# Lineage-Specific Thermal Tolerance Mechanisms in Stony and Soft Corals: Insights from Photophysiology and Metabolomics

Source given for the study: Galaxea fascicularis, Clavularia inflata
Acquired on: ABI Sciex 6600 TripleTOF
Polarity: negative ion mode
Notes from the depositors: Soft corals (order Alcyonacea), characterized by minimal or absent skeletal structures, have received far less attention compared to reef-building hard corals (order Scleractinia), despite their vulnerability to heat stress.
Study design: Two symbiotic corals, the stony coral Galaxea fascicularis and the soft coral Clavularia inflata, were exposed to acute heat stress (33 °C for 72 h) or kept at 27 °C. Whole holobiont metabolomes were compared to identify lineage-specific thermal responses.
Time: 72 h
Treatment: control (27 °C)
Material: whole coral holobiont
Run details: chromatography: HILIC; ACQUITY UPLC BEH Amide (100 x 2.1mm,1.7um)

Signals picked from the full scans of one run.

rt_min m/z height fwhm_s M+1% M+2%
1.53 327.233 1.8e6 9 - -
1.53 250.072 1.7e6 9 - -
1.53 399.105 1.3e6 13 - -
1.53 125.097 7.7e5 3 - -
1.53 223.134 7.0e5 4 - -
1.54 200.057 5.8e6 16 - -
1.54 319.067 4.3e6 5 - -
1.54 137.036 4.1e6 11 - -
1.54 285.073 3.5e6 14 - -
1.54 151.026 8.2e5 24 - -
1.54 1018.538 7.0e5 9 - -
1.55 117.929 5.8e6 72 - -
1.55 138.003 2.9e6 14 - -
1.55 303.160 2.3e6 5 - -
1.55 451.320 2.0e6 8 - -
1.55 566.347 2.0e6 8 30 -
1.55 133.016 1.2e6 44 - -
1.55 123.020 1.1e6 42 - -
1.55 352.104 1.0e6 15 - -
1.55 538.269 7.6e5 12 - -
1.55 839.495 6.5e5 8 - -
1.56 462.300 5.9e6 30 - -
1.56 177.041 4.0e6 7 - -
1.56 539.290 3.9e6 9 27 -
1.56 153.031 3.3e6 17 - -
1.56 281.176 1.6e6 7 - -
1.56 359.223 1.5e6 9 - -
1.56 254.034 1.2e6 14 - -
1.56 139.015 7.5e5 6 - -
1.56 156.031 7.1e5 20 - -
1.57 489.310 7.9e6 9 28 -
1.57 118.927 1.6e6 59 - -
1.57 518.370 1.2e6 11 - -
1.57 958.632 8.2e5 11 - -
1.57 187.026 7.5e5 29 - -
1.58 98.025 1.1e7 16 - -
1.58 230.103 3.7e6 20 - -
1.58 137.011 2.7e6 16 - -
1.58 269.078 2.6e6 12 - -
1.58 408.141 2.0e6 13 - -
1.58 474.299 1.9e6 11 - -
1.58 279.233 1.8e6 6 - -
1.58 893.639 1.5e6 13 - -
1.58 935.577 1.5e6 12 60 -
1.58 230.067 1.3e6 18 - -
1.58 341.085 1.2e6 19 - -
1.58 283.192 1.2e6 12 - -
1.58 331.106 9.5e5 20 - -
1.58 81.035 8.4e5 13 - -
1.58 818.592 7.1e5 13 - -
1.59 301.217 3.6e6 11 25 -
1.59 491.322 2.8e6 6 - -
1.59 488.315 2.1e6 13 - -
1.59 99.926 8.4e5 28 - -
1.59 260.078 7.7e5 12 - -
1.59 769.603 6.9e5 7 - -
1.59 927.511 6.4e5 4 - -
1.59 321.083 6.3e5 5 - -
1.60 255.233 8.1e6 7 17 -
1.60 534.329 2.5e6 6 - -
1.60 955.542 1.1e6 12 - -
1.60 438.334 1.1e6 25 - -
1.60 533.233 1.1e6 29 - -
1.60 181.038 1.0e6 11 - -
1.60 527.300 8.9e5 3 - -
1.60 238.073 7.2e5 5 - -
1.62 100.999 6.3e6 15 - -
1.62 287.088 4.4e6 11 17 -
1.62 608.308 2.1e6 6 39 -
1.62 280.119 1.5e6 18 - -
1.62 551.344 1.2e6 5 - -
1.62 991.515 1.2e6 11 78 51
1.62 549.265 1.0e6 5 - -
1.62 690.445 9.6e5 10 - -
1.62 524.407 9.6e5 11 - -
1.62 796.631 8.4e5 11 - -
1.62 445.260 7.7e5 5 - -
1.62 865.511 7.5e5 10 - -
1.62 997.554 6.5e5 7 - -
1.62 136.052 6.4e5 16 - -
1.63 509.276 1.2e7 6 29 -
1.63 552.282 8.2e6 7 - -
1.63 571.313 4.5e6 7 32 -
1.63 545.253 3.9e6 7 41 -
1.63 277.217 2.7e6 7 - -
1.63 547.272 2.5e6 6 - -
1.63 171.030 2.1e6 17 - -
1.63 229.196 1.9e6 6 - -
1.63 322.923 1.3e6 23 - -
1.63 768.600 1.2e6 12 - -
1.63 840.613 1.2e6 20 - -
1.63 574.288 1.2e6 5 - -
1.63 636.419 1.1e6 7 - -
1.63 133.052 1.1e6 29 - -
1.63 446.268 1.1e6 13 - -
1.63 283.264 1.0e6 23 - -
1.63 475.295 1.0e6 7 - -
1.63 336.116 9.6e5 5 - -
1.63 157.015 9.5e5 39 - -
1.63 586.432 9.1e5 4 - -
1.63 929.526 9.0e5 14 - -
1.63 132.057 8.4e5 24 - -
1.63 894.642 8.2e5 6 - -
1.63 319.924 7.8e5 20 - -
1.64 511.292 9.5e6 7 27 -
1.64 273.186 7.4e6 7 21 -
1.64 554.297 7.2e6 7 28 -
1.64 569.299 4.9e6 6 29 -
1.64 782.616 4.9e6 11 52 18
1.64 610.323 1.8e6 5 - -
1.64 118.965 1.6e6 75 - -
1.64 149.036 1.5e6 11 - -
1.64 287.165 1.1e6 14 - -
1.64 555.278 1.0e6 14 - -
1.64 953.526 9.5e5 11 - -
1.64 103.017 9.1e5 23 - -
1.64 379.115 7.6e5 9 - -
1.64 588.448 7.6e5 7 - -
1.64 181.016 7.5e5 16 - -
1.65 305.176 6.3e6 19 22 -
1.65 837.613 4.3e6 21 57 16
1.65 854.628 3.6e6 20 54 -
1.65 857.603 2.2e6 21 - -
1.65 324.921 1.3e6 22 - -
1.65 643.418 1.3e6 7 - -
1.65 182.049 1.2e6 6 - -
1.65 145.052 1.1e6 42 - -
1.65 261.186 1.1e6 7 - -
1.65 169.016 9.9e5 44 - -
1.65 321.921 8.6e5 14 - -
1.65 588.205 7.9e5 8 - -
1.65 142.051 7.4e5 13 - -
1.65 239.068 7.2e5 5 - -
1.65 451.283 7.1e5 13 - -
1.65 144.020 7.1e5 14 - -
1.65 160.015 6.9e5 10 - -
1.65 148.999 6.3e5 5 - -
1.66 216.088 4.3e6 15 - -
1.66 367.249 2.9e6 9 22 -
1.66 635.413 2.5e6 7 - -
1.66 102.010 2.1e6 89 - -
1.66 541.269 1.8e6 13 36 -
1.66 251.202 1.5e6 7 - -
1.66 94.005 1.5e6 66 - -
1.66 621.398 1.4e6 7 - -
1.66 188.021 9.7e5 40 - -
1.66 181.087 9.4e5 7 - -
1.66 830.582 9.3e5 7 - -
1.66 841.612 8.2e5 6 - -
1.66 148.015 6.5e5 9 - -
1.66 370.909 6.3e5 3 - -
1.66 126.031 6.2e5 8 - -
1.66 92.033 6.2e5 5 - -
1.67 339.120 1.3e6 14 - -
1.67 227.202 1.0e6 9 - -
1.67 233.057 8.1e5 23 - -
1.67 576.439 8.0e5 7 - -
1.67 98.976 7.7e5 22 - -
1.67 163.051 7.7e5 21 - -
1.67 126.905 7.4e5 10 - -
1.67 406.126 7.3e5 20 - -
1.67 616.306 7.0e5 5 - -
1.68 171.103 9.7e6 7 11 -
1.68 558.401 8.1e6 7 36 -
1.68 676.428 4.0e6 5 47 -
1.68 570.401 8.2e5 9 - -
1.69 365.270 6.8e6 6 29 -
1.69 347.259 2.1e6 6 - -
1.69 594.378 1.2e6 6 - -
1.69 172.063 9.3e5 26 - -
1.69 126.056 7.5e5 13 - -
1.69 181.062 7.1e5 9 - -
1.70 662.412 4.6e6 6 31 -
1.70 249.186 1.1e6 6 - -
1.70 1035.550 8.9e5 12 - -
1.70 333.058 7.8e5 10 - -
1.70 383.280 7.0e5 4 - -
1.70 216.016 6.9e5 13 - -
1.73 580.362 7.1e6 8 34 28
1.73 234.041 7.1e5 23 - -
1.74 607.382 8.1e6 8 41 -
1.74 141.031 4.9e6 17 - -
1.74 117.021 4.1e6 65 - -
1.74 127.015 1.5e6 24 - -
1.74 72.045 1.0e6 5 - -
1.74 91.013 6.4e5 7 - -
1.74 496.376 6.3e5 5 - -
1.75 290.052 2.6e6 13 - -
1.75 779.583 2.1e6 15 - -
1.75 1059.552 2.1e6 15 61 -
1.75 737.543 2.0e6 17 35 -
1.75 1033.537 1.8e6 15 68 -
1.75 1031.522 1.2e6 13 60 -
1.75 708.509 1.1e6 14 - -
1.75 275.060 1.1e6 10 - -
1.75 413.158 7.5e5 16 - -
1.76 898.618 1.3e7 14 58 -
1.76 794.608 3.6e6 15 53 -
1.76 735.534 2.8e6 14 - -
1.76 478.365 1.0e6 13 - -
1.76 896.604 8.7e5 13 - -
1.76 831.566 8.5e5 8 - -
1.76 246.062 8.2e5 20 - -
1.76 345.094 7.9e5 3 - -
1.76 327.218 7.5e5 3 - -
1.77 634.381 2.5e6 5 32 -
1.77 530.370 2.4e6 7 32 -
1.77 241.083 1.9e6 8 - -
1.77 1057.538 1.8e6 15 - -
1.77 136.015 1.4e6 73 - -
1.77 552.331 9.8e5 15 - -
1.77 206.022 9.5e5 42 - -
1.77 132.020 8.3e5 24 - -
1.77 164.010 7.7e5 20 - -
1.77 667.334 7.0e5 4 - -
1.77 191.046 6.8e5 9 - -
1.77 176.010 6.2e5 10 - -
1.78 385.125 1.0e7 20 16 -
1.78 196.011 7.7e6 12 - -
1.78 709.517 1.4e6 20 - -
1.78 433.309 8.8e5 15 - -
1.78 86.001 8.6e5 5 - -
1.78 327.233 7.7e5 13 - -
1.78 721.518 7.4e5 11 - -
1.78 195.042 7.2e5 11 - -
1.78 165.031 6.3e5 7 - -
1.79 265.057 7.3e5 5 - -
1.79 207.042 7.1e5 19 - -
1.80 274.057 1.0e7 11 - -
1.80 884.602 3.7e6 15 - -
1.80 381.097 1.1e6 20 - -
1.80 211.134 8.2e5 4 - -
1.80 144.057 8.2e5 15 - -
1.80 238.073 7.4e5 8 - -
1.80 240.028 7.3e5 9 - -
1.81 437.304 1.1e7 8 24 -
1.81 308.062 1.5e6 12 - -
1.81 722.524 1.2e6 13 - -
1.81 1058.541 1.1e6 13 - -
1.81 537.307 9.8e5 7 - -
1.81 533.407 8.2e5 6 - -
1.81 765.567 7.9e5 11 - -
1.81 159.068 6.9e5 11 - -
1.82 201.150 4.1e6 5 - -
1.82 641.318 2.2e6 7 38 -
1.82 193.087 2.1e6 11 - -
1.82 369.130 2.0e6 16 - -
1.82 149.097 1.7e6 8 - -
1.82 552.227 1.3e6 22 - -
1.82 584.375 8.7e5 7 - -
1.82 98.033 6.8e5 5 - -
1.84 173.036 1.2e6 25 - -
1.84 302.221 7.7e5 7 - -
1.84 96.045 7.7e5 24 - -
1.84 133.041 7.0e5 9 - -
1.84 583.382 6.6e5 5 - -
1.84 160.015 6.6e5 5 - -
1.85 858.606 1.6e6 29 58 -
1.85 210.077 1.4e6 69 - -
1.85 823.597 9.6e5 20 - -
1.85 710.521 7.3e5 11 - -
1.85 233.118 6.2e5 6 - -
1.86 870.586 2.8e6 14 51 -
1.86 615.302 2.5e6 6 - -
1.86 885.606 2.1e6 15 - -
1.86 569.298 2.0e6 6 - -
1.86 766.576 2.0e6 20 - -
1.86 545.253 1.8e6 7 - -
1.86 193.000 1.6e6 60 - -
1.86 279.233 1.0e6 11 - -
1.86 636.396 1.0e6 12 - -
1.86 826.597 1.0e6 18 - -
1.86 565.396 9.7e5 4 - -
1.86 518.370 6.2e5 5 - -
1.87 613.287 9.0e6 7 38 -
1.87 552.282 3.4e6 7 - -
1.87 902.600 3.1e6 13 59 -
1.87 505.375 1.7e6 6 - -
1.87 95.050 1.1e6 6 - -
1.87 930.608 8.2e5 8 - -
1.87 85.008 8.0e5 7 - -
1.87 798.589 6.1e5 3 - -
1.88 509.276 4.7e6 7 33 -
1.88 273.186 3.2e6 6 - -
1.88 784.574 8.8e5 9 - -
1.89 253.093 5.4e6 8 - -
1.89 706.475 1.7e6 7 - -
1.89 997.556 8.8e5 6 - -
1.90 71.014 1.3e7 3 - -
1.90 170.997 1.1e7 15 - -
1.90 95.952 7.8e6 2 - -
1.90 236.990 5.0e6 53 - -
1.90 103.001 2.8e6 7 - -
1.90 511.292 1.9e6 6 - -
1.90 820.592 1.8e6 5 - -
1.90 450.334 1.3e6 9 - -
1.90 355.078 1.0e6 9 - -
1.90 767.579 9.9e5 20 - -
1.90 739.516 9.1e5 10 - -
1.91 291.911 1.1e7 15 - -
1.91 94.981 5.4e6 3 - -
1.91 900.637 4.8e6 10 61 23
1.91 810.646 3.9e6 5 52 -
1.91 602.464 3.6e6 6 31 -
1.91 914.657 2.8e6 6 62 -
1.91 423.289 2.6e6 12 - -
1.91 819.596 2.0e6 7 - -
1.91 214.954 1.9e6 15 - -
1.91 845.612 1.6e6 6 - -
1.91 846.616 1.5e6 7 - -
1.91 342.894 1.3e6 14 - -
1.91 138.971 1.1e6 9 - -
1.91 523.255 1.0e6 8 - -
1.91 554.297 9.9e5 7 - -
1.92 337.899 1.2e7 17 13 -
1.92 289.913 9.0e6 17 - -
1.92 796.631 7.6e6 6 51 14
1.92 152.986 5.4e6 7 - -
1.92 517.305 3.3e6 4 - -
1.92 309.207 3.0e6 5 - -
1.92 378.094 2.9e6 7 - -
1.92 277.069 1.8e6 12 - -
1.92 263.031 1.3e6 11 - -
1.92 409.272 1.2e6 9 - -
1.92 237.052 1.2e6 20 - -
1.92 753.562 1.0e6 15 - -
1.92 326.883 9.2e5 14 - -
1.92 277.217 9.0e5 7 - -
1.93 79.957 4.2e6 4 - -
1.93 337.239 2.5e6 4 - -
1.93 692.459 2.0e6 7 - -
1.93 260.942 1.9e6 13 - -
1.93 212.956 1.8e6 16 - -
1.93 181.062 1.3e6 8 - -
1.93 260.041 1.0e6 4 - -
1.93 243.992 8.7e5 7 - -
1.95 872.610 5.1e6 7 58 -
1.95 95.014 4.8e6 12 - -
1.95 588.448 4.5e6 7 39 -
1.95 335.223 4.1e6 6 - -
1.95 818.593 3.4e6 7 - -
1.95 341.902 2.6e6 15 - -
1.95 265.057 2.5e6 7 - -
1.95 432.108 2.3e6 17 - -
1.95 306.082 2.0e6 11 - -
1.95 444.289 1.6e6 5 - -
1.95 86.958 1.2e6 6 - -
1.95 296.906 1.1e6 10 - -
1.95 126.905 8.4e5 9 - -
1.95 257.942 8.3e5 12 - -
1.96 131.035 1.4e7 10 - -
1.96 136.991 1.3e7 7 - -
1.96 323.186 4.7e6 9 17 -
1.96 115.040 3.8e6 12 - -
1.96 365.197 3.4e6 13 - -
1.96 207.051 3.3e6 9 - -
1.96 309.058 2.5e6 12 - -
1.96 234.062 2.2e6 9 - -
1.96 235.057 2.2e6 6 - -
1.96 267.983 1.7e6 10 - -
1.96 181.041 1.6e6 5 - -
1.96 269.981 1.6e6 11 - -
1.96 637.472 1.6e6 8 - -
1.96 497.148 1.6e6 5 - -
1.96 594.342 1.6e6 10 - -
1.96 208.046 1.4e6 8 - -
1.96 81.035 1.1e6 12 - -
1.96 319.155 1.0e6 7 - -
1.97 494.240 9.0e6 3 38 -
1.97 89.024 8.4e6 11 - -
1.97 694.220 7.9e6 6 26 18
1.97 243.175 7.9e6 3 - -
1.97 83.014 7.3e6 10 - -
1.97 160.038 7.3e6 11 - -
1.97 125.024 7.0e6 11 - -
1.97 891.293 5.6e6 5 35 36
1.97 307.192 5.4e6 7 25 -
1.97 259.170 4.0e6 6 - -
1.97 303.160 2.9e6 7 - -
1.97 1088.364 2.6e6 5 - -
1.97 241.160 2.4e6 7 - -
1.97 492.224 2.2e6 7 - -
1.97 407.281 2.0e6 6 - -
1.97 215.056 1.2e6 12 - -
1.97 445.150 1.2e6 5 - -
1.97 617.220 1.1e6 4 - -
1.97 98.956 9.9e5 3 - -
1.97 261.007 9.3e5 9 - -
1.98 119.976 7.1e6 13 - -
1.98 610.408 5.3e6 10 46 29
1.98 349.202 4.8e6 10 - -
1.98 754.584 3.9e6 5 42 -
1.98 323.099 3.8e6 9 - -
1.98 637.428 3.6e6 9 42 -
1.98 647.404 2.2e6 7 - -
1.98 533.372 2.2e6 5 - -
1.98 438.378 2.1e6 3 - -
1.98 248.963 2.0e6 16 - -
1.98 209.118 1.9e6 6 - -
1.98 155.036 1.8e6 20 - -
